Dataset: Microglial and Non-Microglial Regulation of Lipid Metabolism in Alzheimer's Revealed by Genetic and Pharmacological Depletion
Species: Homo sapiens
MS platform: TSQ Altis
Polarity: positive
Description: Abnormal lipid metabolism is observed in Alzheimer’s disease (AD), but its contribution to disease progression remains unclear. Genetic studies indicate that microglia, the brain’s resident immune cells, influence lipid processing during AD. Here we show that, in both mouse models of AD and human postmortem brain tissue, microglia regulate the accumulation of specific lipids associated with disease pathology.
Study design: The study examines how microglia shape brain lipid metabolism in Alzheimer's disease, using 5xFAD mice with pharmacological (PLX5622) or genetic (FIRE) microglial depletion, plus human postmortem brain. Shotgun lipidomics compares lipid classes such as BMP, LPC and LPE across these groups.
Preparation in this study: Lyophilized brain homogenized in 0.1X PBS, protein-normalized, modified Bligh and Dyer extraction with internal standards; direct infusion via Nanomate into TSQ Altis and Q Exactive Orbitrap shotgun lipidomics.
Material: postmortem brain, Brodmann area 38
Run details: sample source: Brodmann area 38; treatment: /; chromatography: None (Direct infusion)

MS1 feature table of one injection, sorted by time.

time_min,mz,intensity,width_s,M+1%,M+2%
5.60,708.1,2.8e5,6,-,-
5.60,707.2,2.7e5,14,-,-
5.60,990.0,2.4e5,17,-,-
5.60,690.8,2.4e5,5,-,-
5.60,924.8,2.4e5,10,-,-
5.60,807.9,2.2e5,9,-,-
5.61,610.6,2.7e5,8,-,-
5.61,935.6,2.6e5,32,-,-
5.61,829.9,2.4e5,7,-,-
5.61,932.4,2.1e5,6,-,-
5.62,955.5,2.5e5,12,-,-
5.62,919.7,2.5e5,23,-,-
5.62,975.4,2.2e5,6,-,-
5.62,936.0,2.2e5,6,-,-
5.64,950.7,2.7e5,59,-,-
5.64,725.9,2.2e5,8,-,-
5.64,689.9,2.0e5,5,-,-
5.65,805.9,2.6e5,5,-,-
5.65,888.2,2.4e5,25,-,-
5.65,985.6,2.4e5,27,-,-
5.66,879.4,2.8e5,22,-,-
5.66,908.4,2.7e5,17,-,-
5.66,960.7,2.5e5,38,-,-
5.66,895.8,2.3e5,9,-,-
5.68,614.5,2.8e5,26,-,-
5.68,831.4,2.8e5,19,-,-
5.68,620.1,2.7e5,26,-,-
5.68,938.6,2.5e5,41,-,-
5.68,960.2,2.2e5,9,-,-
5.68,640.7,2.1e5,10,-,-
5.69,993.8,2.8e5,14,-,-
5.69,957.6,2.5e5,10,-,-
5.69,971.2,2.3e5,6,-,-
5.69,987.1,1.7e5,6,-,-
5.70,685.6,2.6e5,4,-,-
5.70,971.6,2.5e5,46,-,-
5.70,957.9,2.5e5,17,-,-
5.70,949.5,2.5e5,12,-,-
5.72,924.2,2.6e5,12,-,-
5.72,614.6,2.6e5,9,-,-
5.72,624.6,2.3e5,22,-,-
5.72,987.8,2.1e5,6,-,-
5.73,882.0,2.5e5,8,-,-
5.73,927.4,2.4e5,7,-,-
5.73,906.0,2.4e5,36,-,-
5.74,902.9,2.7e5,6,-,-
5.74,950.3,2.7e5,11,-,-
5.74,932.4,2.6e5,5,-,-
5.74,843.4,2.3e5,8,-,-
5.76,603.0,2.8e5,18,-,-
5.76,964.7,2.7e5,36,-,-
5.76,960.6,2.7e5,7,-,-
5.76,955.0,2.3e5,44,89,-
5.77,831.0,2.5e5,7,-,-
5.77,895.1,2.2e5,6,-,-
5.78,928.3,2.8e5,15,-,-
5.78,876.2,2.4e5,8,-,-
5.78,861.9,2.3e5,14,-,-
5.78,953.2,2.3e5,32,-,-
5.78,628.9,2.1e5,14,-,-
5.80,920.3,2.7e5,33,-,-
5.80,859.2,2.7e5,10,-,-
5.80,842.3,2.6e5,5,-,-
5.80,876.9,2.5e5,14,-,-
5.80,979.3,2.3e5,22,-,-
5.80,951.8,2.3e5,3,-,-
5.81,905.3,2.0e5,10,-,-
5.81,641.0,1.7e5,6,-,-
5.82,976.3,2.7e5,22,92,-
5.82,953.9,2.5e5,29,-,-
5.82,895.8,2.0e5,6,-,-
5.84,871.9,2.8e5,11,-,-
5.84,919.2,2.7e5,6,-,-
5.84,964.3,2.0e5,6,-,-
5.85,942.3,2.6e5,17,-,-
5.85,977.9,2.5e5,34,-,-
5.85,863.9,1.6e5,8,-,-
5.86,705.0,2.6e5,9,-,-
5.86,994.9,2.5e5,26,-,-
5.86,885.0,2.5e5,8,-,-
5.86,729.6,2.3e5,14,-,-
5.88,872.8,2.8e5,18,-,-
5.88,972.0,2.6e5,47,-,-
5.88,976.1,2.3e5,8,-,-
5.89,918.9,2.8e5,33,-,-
5.89,912.9,2.6e5,10,-,-
5.89,911.0,2.3e5,7,-,-
5.89,926.8,2.3e5,9,-,-
5.91,744.4,2.8e5,30,-,-
5.91,706.3,2.8e5,17,-,-
5.91,993.4,2.7e5,12,-,-
5.91,837.9,2.7e5,19,-,-
5.91,983.4,2.6e5,21,-,-
5.91,875.1,2.3e5,17,-,-
5.91,887.0,2.0e5,10,-,-
5.91,924.9,1.4e5,14,-,-
5.92,966.3,2.8e5,34,-,-
5.92,927.1,2.8e5,27,-,-
5.92,836.9,2.3e5,6,-,-
5.93,866.7,2.7e5,10,-,-
5.93,878.9,2.5e5,6,-,-
5.95,939.4,2.4e5,33,-,-
5.95,966.0,2.1e5,6,-,-
5.96,878.1,2.4e5,20,-,-
5.99,714.9,2.6e5,8,-,-
5.99,706.9,2.5e5,6,-,-
5.99,635.0,2.4e5,6,-,-
5.99,975.4,2.4e5,20,-,-
5.99,988.6,2.4e5,18,-,-
5.99,939.1,2.2e5,11,-,-
5.99,933.4,2.0e5,6,-,-
6.00,894.9,2.1e5,10,-,-
6.01,996.0,2.4e5,23,-,-
6.01,975.6,2.3e5,9,-,-
6.03,904.8,2.7e5,17,-,-
6.03,690.6,2.3e5,21,-,-
6.04,925.4,2.7e5,20,-,-
6.04,663.1,2.6e5,9,-,-
6.04,982.6,2.4e5,40,96,-
6.04,989.9,2.2e5,12,-,-
6.05,981.3,2.3e5,13,-,-
6.05,995.5,2.0e5,18,-,-
6.07,843.8,2.6e5,11,-,-
6.07,987.1,2.6e5,40,-,-
6.07,957.3,2.4e5,16,-,-
6.08,659.2,2.8e5,10,-,-
6.08,998.8,2.7e5,18,-,-
6.08,941.9,2.5e5,12,-,-
6.08,970.8,2.5e5,59,-,-
6.08,899.3,2.4e5,3,-,-
6.08,934.2,2.3e5,38,-,-
6.08,910.9,1.9e5,9,-,-
6.09,649.8,2.3e5,4,-,-
6.09,875.2,2.0e5,12,-,-
6.11,974.6,2.6e5,26,-,-
6.11,601.7,2.2e5,8,-,-
6.12,666.0,2.8e5,5,-,-
6.12,936.2,2.8e5,21,-,-
6.12,920.0,2.8e5,4,-,-
6.12,861.1,2.6e5,6,-,-
6.12,904.1,2.6e5,10,-,-
6.12,969.3,2.4e5,10,-,-
6.13,856.2,2.8e5,6,-,-
6.13,881.4,2.7e5,20,-,-
6.13,835.1,2.5e5,10,-,-
6.15,726.3,2.7e5,5,-,-
6.15,702.2,2.6e5,40,-,-
6.15,634.7,2.5e5,6,-,-
6.15,958.5,2.0e5,13,-,-
6.16,826.9,2.6e5,5,-,-
6.16,960.8,2.3e5,11,-,-
6.17,956.9,2.4e5,4,-,-
6.19,979.9,2.4e5,23,-,-
6.19,610.1,1.9e5,10,-,-
6.19,881.9,1.5e5,3,-,-
6.20,861.9,2.8e5,14,-,-
6.20,876.0,2.6e5,10,-,-
6.21,917.2,2.8e5,6,-,-
6.21,979.5,2.5e5,10,-,-
6.21,952.0,2.4e5,21,-,-
6.21,602.4,2.4e5,26,-,-
6.21,667.9,2.2e5,18,-,-
6.21,642.6,2.1e5,9,-,-
6.23,974.9,2.7e5,10,-,-
6.23,663.1,2.5e5,7,-,-
6.23,980.8,2.4e5,18,60,-
6.23,893.3,2.4e5,53,-,-
6.23,965.1,2.1e5,15,-,-
6.24,979.0,2.8e5,30,-,-
6.24,878.9,2.7e5,3,-,-
6.24,974.1,2.5e5,4,-,-
6.25,690.2,2.7e5,17,-,-
6.25,870.7,2.6e5,10,-,-
6.25,992.9,2.0e5,18,-,-
6.27,894.7,2.8e5,6,-,-
6.27,628.0,2.4e5,6,-,-
6.27,604.5,2.4e5,7,-,-
6.27,992.3,2.3e5,22,-,-
6.27,892.2,1.6e5,9,-,-
6.28,951.7,2.6e5,26,-,-
6.28,968.9,2.5e5,8,-,-
6.28,920.0,2.4e5,15,-,-
6.28,875.3,2.3e5,17,-,-
6.29,716.9,2.7e5,27,-,-
6.29,836.1,2.7e5,22,-,-
6.29,995.4,2.5e5,11,-,-
6.31,872.0,2.8e5,23,-,-
6.31,687.5,2.8e5,8,-,-
6.31,864.2,2.7e5,10,-,-
6.31,927.2,2.4e5,22,-,-
6.31,939.8,2.0e5,8,93,-
6.32,999.4,2.6e5,40,-,-
6.32,925.6,2.5e5,67,-,-
6.32,934.3,2.4e5,25,-,-
6.32,726.8,2.0e5,6,-,-
6.33,857.1,2.7e5,8,-,-
6.33,996.3,2.6e5,14,-,-
6.33,943.0,2.5e5,9,-,-
6.33,990.4,2.2e5,21,-,-
6.35,982.0,2.4e5,9,-,-
